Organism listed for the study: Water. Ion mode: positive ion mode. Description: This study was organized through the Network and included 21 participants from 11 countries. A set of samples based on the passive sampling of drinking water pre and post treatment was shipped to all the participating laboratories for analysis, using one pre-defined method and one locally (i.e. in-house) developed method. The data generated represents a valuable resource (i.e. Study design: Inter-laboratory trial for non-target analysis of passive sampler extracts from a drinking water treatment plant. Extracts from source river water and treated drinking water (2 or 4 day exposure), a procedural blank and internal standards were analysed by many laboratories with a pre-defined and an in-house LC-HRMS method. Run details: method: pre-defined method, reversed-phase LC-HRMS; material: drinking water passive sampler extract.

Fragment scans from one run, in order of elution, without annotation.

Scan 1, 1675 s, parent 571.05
495.269=100
551.328=59
439.197=37
496.269=30
522.597=27
533.273=18
531.259=18
531.385=16
552.320=15
200.860=15
383.142=14
552.340=14
440.201=14
547.229=13

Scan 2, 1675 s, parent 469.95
439.200=100
383.139=94
441.297=75
327.074=70
440.207=28
57.069=21
384.140=18
442.301=16
328.086=15
459.181=9
443.210=7
443.323=6
443.193=6
443.311=6

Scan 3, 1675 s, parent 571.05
495.266=100
551.325=57
439.209=33
496.269=33
522.591=26
552.340=24
383.136=23
523.592=23
531.252=17
440.207=17
551.354=17
533.280=16
547.229=13
133.083=13

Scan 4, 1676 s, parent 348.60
210.110=100
210.106=88
326.968=68
326.960=64
57.068=48
327.072=45
327.077=44
327.085=43
203.051=42
184.891=39
284.287=39
331.206=34
192.095=33
109.099=33

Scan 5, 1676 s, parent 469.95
439.203=100
327.080=81
383.142=81
441.301=59
440.207=23
442.301=18
384.145=18
57.069=17
328.081=14
459.172=9
89.057=9
184.887=7
443.329=7
71.083=7

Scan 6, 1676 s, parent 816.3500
685.442=100
686.438=40
737.416=20
693.455=16
663.452=15
355.074=14
738.422=14
715.438=14
687.435=13
650.445=13
663.488=12
701.408=12
732.544=12
723.499=11

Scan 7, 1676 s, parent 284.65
57.069=100
201.049=92
201.041=67
201.045=64
57.071=60
279.089=56
267.000=51
279.094=50
250.969=40
279.085=38
81.069=38
69.069=36
55.051=35
88.074=34

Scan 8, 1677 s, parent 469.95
439.203=100
383.142=80
441.298=74
327.077=72
440.207=28
442.298=19
57.069=15
384.137=14
328.088=11
328.076=11
443.332=7
459.172=7
459.184=7
443.320=7

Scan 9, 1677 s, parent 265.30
256.263=100
256.267=82
57.067=29
57.069=25
256.281=15
88.074=15
71.083=15
257.264=14
257.268=13
256.296=12
102.090=10
257.259=10
55.052=9
69.068=9

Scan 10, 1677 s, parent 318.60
312.362=100
161.096=94
311.293=86
312.332=84
135.045=79
57.069=49
71.082=36
109.099=33
313.365=33
313.327=33
311.157=33
95.082=31
88.071=25
215.020=24

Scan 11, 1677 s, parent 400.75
327.075=100
283.261=85
327.085=69
57.069=53
311.293=49
385.230=48
399.169=43
283.253=43
184.889=40
184.891=40
311.286=40
109.098=40
184.885=39
385.291=38

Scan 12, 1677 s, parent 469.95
439.206=100
327.077=91
383.139=80
441.295=72
442.298=24
440.213=24
57.068=16
384.140=16
328.081=14
443.320=9
443.187=7
315.149=7
459.175=7
184.889=7

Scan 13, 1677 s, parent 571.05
495.269=100
551.328=58
439.201=57
496.263=33
383.139=21
552.334=20
522.604=20
531.256=16
440.201=13
527.409=13
440.216=11
523.593=11
513.386=11
533.267=10

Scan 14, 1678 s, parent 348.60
326.960=100
210.110=94
210.104=89
326.968=79
327.077=73
327.070=51
57.067=49
57.069=42
284.292=42
340.394=40
192.099=38
327.969=37
69.067=36
328.961=36

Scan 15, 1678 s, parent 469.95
439.203=100
327.077=76
383.139=72
441.301=68
440.198=20
440.213=20
384.143=18
442.301=16
57.068=13
328.089=12
328.076=10
459.181=8
443.205=7
443.314=7

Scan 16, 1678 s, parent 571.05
495.266=100
551.332=57
439.201=39
496.270=38
522.607=25
552.324=24
533.284=21
440.204=17
531.253=14
133.088=14
547.229=14
383.142=14
531.266=14
534.292=12

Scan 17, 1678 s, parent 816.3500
685.439=100
686.446=50
687.447=28
693.456=24
737.412=16
723.481=13
787.349=12
694.469=12
723.500=12
663.445=12
664.476=11
745.416=11
715.453=11
650.442=11

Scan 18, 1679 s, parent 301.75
161.094=100
135.043=60
298.307=44
57.068=33
95.081=28
55.053=27
83.085=26
91.056=22
83.082=21
95.085=20
109.098=20
184.885=19
69.069=18
69.072=16

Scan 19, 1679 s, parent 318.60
312.361=100
312.326=77
311.295=77
161.094=76
135.043=61
57.069=40
311.164=27
313.335=22
313.359=22
313.270=21
315.176=19
153.070=19
81.068=18
69.069=17

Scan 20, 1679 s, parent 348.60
210.108=100
326.965=85
57.068=66
327.077=63
327.072=54
327.082=52
326.973=42
284.289=39
184.887=38
327.087=38
109.098=35
328.078=35
327.966=32
334.229=31

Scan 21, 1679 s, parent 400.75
327.077=100
327.082=100
283.263=86
283.267=59
383.147=46
57.070=46
399.174=46
311.293=45
184.887=42
327.062=36
109.099=35
95.082=34
385.233=32
184.891=31

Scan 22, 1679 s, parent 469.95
439.203=100
383.142=66
441.300=59
327.079=58
440.210=22
442.306=15
384.142=14
328.083=12
57.068=10
459.184=6
315.156=5
385.150=5
443.204=5
443.317=5

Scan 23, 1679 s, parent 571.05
495.266=100
551.324=62
439.209=59
551.341=54
496.269=36
552.337=27
522.597=26
383.139=25
440.207=21
513.389=20
531.395=20
533.280=19
531.252=18
547.235=18

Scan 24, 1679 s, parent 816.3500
685.434=100
686.434=50
693.455=16
686.478=16
737.415=14
650.441=14
723.506=13
738.422=11
687.428=11
715.430=10
663.459=10
665.496=8
607.388=7
657.405=7

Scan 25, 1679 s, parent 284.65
57.069=100
201.045=63
57.071=52
279.091=50
267.000=48
201.041=45
250.966=45
279.096=42
279.087=36
69.067=35
88.073=31
95.082=30
282.278=29
55.053=29

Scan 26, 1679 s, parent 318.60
312.364=100
161.096=83
311.295=66
312.326=63
135.042=45
57.069=39
311.159=26
71.083=23
313.367=23
312.297=21
313.275=18
313.330=18
81.068=17
152.062=16

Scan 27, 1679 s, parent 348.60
210.110=100
98.985=100
98.980=95
57.067=87
327.072=73
326.963=64
327.077=61
284.291=60
326.973=60
326.968=58
327.082=56
192.096=51
203.051=51
57.071=49

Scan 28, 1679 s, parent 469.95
439.203=100
327.079=80
383.139=80
441.300=59
57.070=29
440.213=23
442.303=21
384.142=15
328.081=14
383.161=7
443.331=7
443.308=6
459.172=6
441.274=5

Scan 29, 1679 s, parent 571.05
495.263=100
551.318=43
551.338=38
522.594=31
439.206=31
496.272=30
522.610=20
552.327=19
523.595=17
184.887=17
547.215=15
440.219=14
531.252=14
533.276=14

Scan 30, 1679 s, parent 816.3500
685.434=100
686.442=41
737.415=20
355.079=15
687.439=14
693.444=14
723.499=13
724.507=11
701.433=10
663.466=10
663.484=10
679.438=9
643.379=9
650.423=9

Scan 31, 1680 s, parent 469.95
439.203=100
327.077=92
383.141=86
441.297=62
440.210=27
57.068=21
384.145=20
328.083=19
442.297=15
443.316=6
184.889=6
459.177=6
443.334=6
443.216=6

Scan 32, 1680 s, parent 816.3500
685.438=100
686.438=43
686.452=37
723.506=17
693.458=16
737.426=16
737.411=14
663.448=13
687.449=12
723.487=12
702.407=11
724.507=11
661.468=9
651.443=9

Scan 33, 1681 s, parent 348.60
210.106=100
326.968=94
210.112=72
327.072=68
326.963=65
57.067=62
326.957=51
284.291=49
210.100=47
192.096=45
57.069=42
284.296=36
203.050=36
210.118=35

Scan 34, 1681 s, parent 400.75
327.079=100
283.260=62
311.293=53
57.068=50
283.272=48
184.883=41
385.238=36
81.068=33
399.171=33
311.303=31
284.267=30
109.099=30
383.320=29
399.180=29

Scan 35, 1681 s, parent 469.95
439.200=100
383.139=85
327.077=77
441.297=67
440.204=29
442.300=23
384.145=19
328.080=14
57.068=14
443.299=8
443.201=7
383.161=6
457.323=6
459.177=6

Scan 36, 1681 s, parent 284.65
57.069=100
201.041=93
201.047=64
279.089=63
81.068=58
71.085=45
95.084=44
266.993=43
201.051=42
102.090=38
67.052=38
266.998=36
55.053=36
267.002=35

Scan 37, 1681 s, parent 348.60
210.106=100
326.968=59
326.963=55
327.080=47
327.075=46
57.068=45
326.958=38
326.973=36
203.051=34
284.294=32
73.046=32
284.289=30
81.069=28
327.070=27

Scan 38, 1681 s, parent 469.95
439.204=100
383.139=78
327.077=75
441.298=62
440.204=27
384.146=18
442.307=17
328.081=14
57.068=13
443.338=7
443.302=6
184.887=6
443.323=5
315.156=5

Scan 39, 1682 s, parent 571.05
495.266=100
551.319=54
496.263=46
439.206=40
552.334=25
522.591=22
531.259=20
383.134=19
533.251=16
440.213=15
527.409=13
133.085=13
547.236=12
184.885=11

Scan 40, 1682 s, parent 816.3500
685.446=100
686.439=48
737.408=16
687.440=15
663.456=14
737.431=13
723.503=12
724.493=12
723.481=12
715.442=11
701.408=11
693.452=9
699.483=9
647.481=9

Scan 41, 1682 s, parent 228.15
57.069=100
55.052=97
215.123=82
67.052=68
77.037=64
69.067=55
91.051=55
79.053=53
207.033=53
107.048=49
105.068=49
93.067=48
81.068=43
226.092=41

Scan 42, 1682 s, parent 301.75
135.044=100
161.094=98
161.090=68
57.069=52
135.040=48
91.051=35
298.304=28
81.066=25
55.054=25
57.066=25
298.309=24
298.300=24
161.103=24
83.085=23

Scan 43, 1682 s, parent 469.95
439.206=100
327.080=93
383.139=83
441.298=73
440.210=29
384.143=23
442.301=22
328.078=17
57.067=14
443.305=7
443.202=6
441.268=6
184.885=6
315.159=6

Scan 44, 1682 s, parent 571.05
495.263=100
551.332=56
439.206=51
496.267=44
522.598=25
552.328=24
383.137=23
184.887=16
497.265=16
522.585=15
440.204=15
531.253=14
533.287=13
547.229=13

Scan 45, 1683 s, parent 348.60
210.106=100
327.080=59
327.072=55
326.973=55
326.961=53
326.966=52
284.292=51
284.299=50
81.069=42
57.069=41
69.068=40
203.053=37
60.078=36
327.959=36

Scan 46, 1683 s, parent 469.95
439.201=100
327.077=87
383.139=72
441.301=59
440.210=20
384.143=15
442.304=14
328.076=13
57.067=12
184.887=6
443.329=6
459.181=6
443.300=5
315.152=5

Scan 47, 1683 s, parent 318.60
161.098=100
312.329=90
312.362=90
311.293=75
135.042=61
57.068=46
232.075=31
313.365=28
71.085=27
312.297=25
153.072=25
313.332=24
311.159=21
60.081=21

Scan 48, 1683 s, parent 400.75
327.080=100
311.298=50
283.263=50
184.889=42
57.068=35
385.228=34
109.098=32
164.917=29
399.172=28
73.047=26
134.998=25
81.066=24
369.116=22
232.090=21

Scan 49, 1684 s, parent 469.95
439.204=100
327.077=98
383.142=91
441.298=63
441.286=32
440.207=31
440.202=25
384.146=25
440.213=23
328.083=20
57.068=18
384.140=18
328.078=17
442.298=17

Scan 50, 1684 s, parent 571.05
495.263=100
551.328=50
439.207=32
496.273=28
522.594=25
531.234=17
184.885=17
552.338=17
547.236=16
383.145=15
531.253=14
440.204=13
533.284=13
561.384=13

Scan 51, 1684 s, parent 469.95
439.204=100
383.142=79
327.080=71
441.298=63
440.205=22
384.149=17
442.301=14
57.069=12
328.078=11
385.151=6
443.196=6
459.175=5
443.317=5
315.157=5

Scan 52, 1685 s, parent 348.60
210.111=100
57.069=90
327.072=77
327.083=73
326.963=50
284.294=46
331.206=46
328.084=45
327.067=42
81.067=42
81.069=32
203.053=32
109.102=31
326.953=31

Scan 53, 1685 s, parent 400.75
327.075=100
327.085=54
283.263=51
385.233=42
283.254=36
327.062=32
311.288=31
184.889=28
399.181=27
57.068=27
109.099=26
385.222=26
399.170=26
57.066=26

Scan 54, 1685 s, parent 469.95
439.201=100
383.142=91
327.075=75
441.295=62
440.208=30
442.295=19
57.069=18
384.140=17
328.084=12
441.268=6
459.181=6
443.320=5
315.159=5
457.333=5

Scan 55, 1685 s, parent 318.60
312.364=100
312.332=71
161.096=68
312.354=58
135.044=57
312.324=56
161.099=50
311.293=48
57.067=48
312.337=46
312.369=44
135.040=39
312.314=30
313.360=25

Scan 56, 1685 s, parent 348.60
210.108=100
326.968=71
326.960=70
327.077=59
57.067=52
326.973=49
327.085=44
203.051=40
284.296=40
284.289=38
73.045=32
327.959=32
69.068=28
67.053=28

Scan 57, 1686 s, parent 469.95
439.203=100
383.142=85
327.077=72
441.301=59
440.204=28
57.069=18
328.078=17
384.148=16
442.295=16
459.175=7
443.311=5
457.348=4
443.202=4
441.215=4

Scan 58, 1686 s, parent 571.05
495.266=100
551.328=49
439.198=31
496.273=27
522.601=25
552.331=20
547.229=15
527.403=15
531.256=15
383.139=14
440.207=14
184.887=12
533.277=12
550.626=12

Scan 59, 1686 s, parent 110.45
62.928=100
55.052=65
77.037=48
67.053=47
79.052=44
91.051=40
58.064=38
91.054=38
65.037=33
80.971=31
64.925=28
93.043=26
51.022=21
103.953=16

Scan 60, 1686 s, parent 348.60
210.108=100
326.966=69
210.114=61
327.075=50
327.080=48
284.292=46
57.067=46
210.102=42
203.049=42
326.973=36
83.084=35
327.070=34
98.982=33
95.087=32

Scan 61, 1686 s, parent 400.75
327.075=100
283.263=70
283.258=62
57.067=56
184.883=53
311.293=51
283.268=49
109.101=42
399.180=41
109.098=35
311.301=35
81.071=34
284.263=33
399.172=31

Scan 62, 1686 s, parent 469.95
439.206=100
383.142=77
441.298=73
327.072=67
440.204=26
57.068=18
442.292=16
384.146=16
328.083=15
441.271=7
459.178=7
441.203=6
164.919=5
443.302=5

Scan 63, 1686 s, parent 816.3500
685.435=100
686.439=44
723.500=20
687.447=14
694.454=12
737.424=11
651.412=10
725.513=9
701.419=8
650.434=8
693.445=8
663.470=8
657.384=8
724.508=7

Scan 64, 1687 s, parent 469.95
439.206=100
383.142=96
327.075=80
441.298=67
440.204=34
384.145=20
442.295=19
57.068=16
328.078=16
443.329=8
459.175=7
184.885=7
383.164=6
315.159=6

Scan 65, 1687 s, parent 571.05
495.260=100
551.328=48
439.206=47
496.273=33
496.260=28
552.331=22
522.607=14
133.085=14
523.602=13
513.393=13
383.142=12
440.210=12
545.404=9
184.887=9

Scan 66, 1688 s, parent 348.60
210.110=100
57.068=96
210.106=80
57.071=77
98.982=71
326.968=66
327.082=62
326.963=56
284.294=51
60.079=49
327.075=43
109.099=41
203.053=41
71.083=41

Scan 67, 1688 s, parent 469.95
439.203=100
327.080=91
383.142=84
441.301=47
440.207=25
384.140=16
442.298=15
328.081=15
57.069=12
459.181=7
443.317=6
315.156=4
439.177=4
383.120=4

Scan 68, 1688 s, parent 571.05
495.266=100
551.331=57
496.266=39
439.200=37
552.334=20
522.591=19
550.636=15
547.232=13
440.204=13
533.351=13
552.314=13
531.259=13
546.477=12
383.139=12

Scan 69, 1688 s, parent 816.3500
685.438=100
686.438=52
723.495=18
723.480=17
687.439=12
664.476=11
663.459=11
737.408=10
693.459=9
724.515=9
687.424=8
651.398=8
724.485=8
607.399=8

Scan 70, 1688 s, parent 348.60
210.112=100
210.106=86
326.965=68
284.294=51
327.069=50
326.970=49
57.068=45
327.077=44
284.299=43
340.353=41
184.887=37
327.082=37
203.051=34
81.069=34

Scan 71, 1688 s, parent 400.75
327.077=100
283.260=69
327.087=49
385.227=42
184.887=41
311.295=39
57.068=38
283.256=37
311.286=36
164.917=35
311.303=32
328.078=32
399.169=31
95.082=31

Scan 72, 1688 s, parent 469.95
439.200=100
327.077=87
383.142=76
441.295=57
57.068=21
440.213=21
384.145=17
442.304=16
328.083=15
459.178=6
383.120=5
385.148=4
443.314=4
443.199=4

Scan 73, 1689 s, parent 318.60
161.096=100
312.359=92
312.354=87
311.293=86
312.322=85
135.040=79
311.288=74
312.369=68
312.346=67
135.045=56
57.068=45
311.303=44
83.084=35
312.314=35

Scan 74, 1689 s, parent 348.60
210.108=100
326.963=75
326.968=75
327.075=70
69.068=62
327.069=60
327.080=59
57.066=53
60.082=52
184.887=52
57.070=47
192.095=46
327.961=43
340.394=41

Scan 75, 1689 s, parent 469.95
439.206=100
383.142=77
327.080=73
441.295=46
440.210=23
384.145=20
57.069=15
328.081=14
442.301=12
443.208=7
459.178=7
383.117=5
443.326=4

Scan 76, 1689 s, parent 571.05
495.266=100
551.331=49
496.269=32
439.200=31
533.270=16
522.597=15
552.341=14
527.409=13
531.249=13
383.142=12
184.887=11
547.245=11
531.230=10
497.264=10

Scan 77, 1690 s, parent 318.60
312.361=100
311.296=95
161.094=92
312.329=74
57.068=60
135.042=41
313.362=38
313.330=36
55.052=24
311.164=22
313.375=20
95.087=20
215.026=19
313.278=19

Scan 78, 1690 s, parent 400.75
327.075=100
327.080=83
283.258=60
283.265=56
327.085=52
327.090=45
184.887=32
57.068=31
311.296=31
399.175=30
399.180=29
111.043=27
184.891=24
391.294=24

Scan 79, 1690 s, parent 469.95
439.201=100
383.139=94
327.077=93
441.298=45
440.204=25
384.143=19
328.081=15
57.068=14
442.304=12
443.305=8
459.178=6
443.199=4
443.214=4
184.889=4

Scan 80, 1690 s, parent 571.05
495.269=100
551.328=59
439.203=47
496.263=39
383.147=23
552.337=21
550.630=17
440.207=16
531.230=16
522.594=16
533.280=14
184.889=13
517.383=11
547.239=11

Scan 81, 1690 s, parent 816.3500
685.439=100
686.442=54
723.511=23
724.500=19
687.447=13
663.445=13
687.428=12
693.448=11
701.415=10
691.498=10
647.495=9
725.502=9
649.422=8
687.469=8

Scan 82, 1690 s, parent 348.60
210.108=100
210.112=73
326.960=60
326.971=59
327.075=44
327.080=40
57.068=35
284.296=34
203.049=33
327.964=32
192.093=31
327.959=30
326.953=29
95.082=29

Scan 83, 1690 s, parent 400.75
327.080=100
283.260=52
311.296=43
57.069=36
328.086=31
184.887=28
164.915=27
385.230=26
386.930=25
399.178=24
399.245=22
383.139=21
109.101=19
232.092=18

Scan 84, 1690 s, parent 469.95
439.203=100
327.077=91
383.142=87
441.295=48
440.207=27
384.146=19
328.078=15
57.068=14
442.298=11
459.181=6
443.199=5
457.336=5
315.156=5

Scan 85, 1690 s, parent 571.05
495.266=100
551.332=68
439.203=46
496.266=37
552.331=27
522.594=21
383.145=21
440.213=16
184.885=13
533.287=12
531.389=11
531.237=11
497.265=11
546.484=11

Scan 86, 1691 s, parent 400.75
327.075=100
283.260=71
283.265=67
327.067=56
399.178=49
327.090=46
57.068=45
184.887=39
311.293=36
283.270=34
95.084=31
81.068=31
283.253=29
109.096=29

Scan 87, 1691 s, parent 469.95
439.203=100
327.077=77
383.145=76
441.295=44
440.210=25
57.068=19
384.140=17
442.304=13
328.081=12
443.329=5
443.205=5
459.187=5

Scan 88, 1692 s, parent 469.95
439.203=100
327.077=97
383.142=86
441.298=43
440.204=31
57.069=19
384.148=17
328.081=15
442.298=12
459.181=9
443.338=5
184.887=5
443.199=4

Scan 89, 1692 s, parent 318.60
161.096=100
312.359=90
312.322=76
311.295=65
311.290=59
312.329=55
135.043=45
57.067=43
311.300=40
312.334=36
312.339=36
312.342=36
135.037=33
161.087=26

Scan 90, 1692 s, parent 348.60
210.106=100
210.112=88
326.963=73
327.080=64
57.068=44
203.049=42
327.087=40
58.064=40
109.098=39
192.098=37
326.955=35
284.291=34
69.069=33
284.296=33

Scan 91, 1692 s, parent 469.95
439.203=100
383.142=85
327.080=80
441.298=48
441.303=45
441.292=42
440.207=27
384.143=17
442.301=15
57.067=14
328.078=13
57.071=11
442.286=6
459.172=6
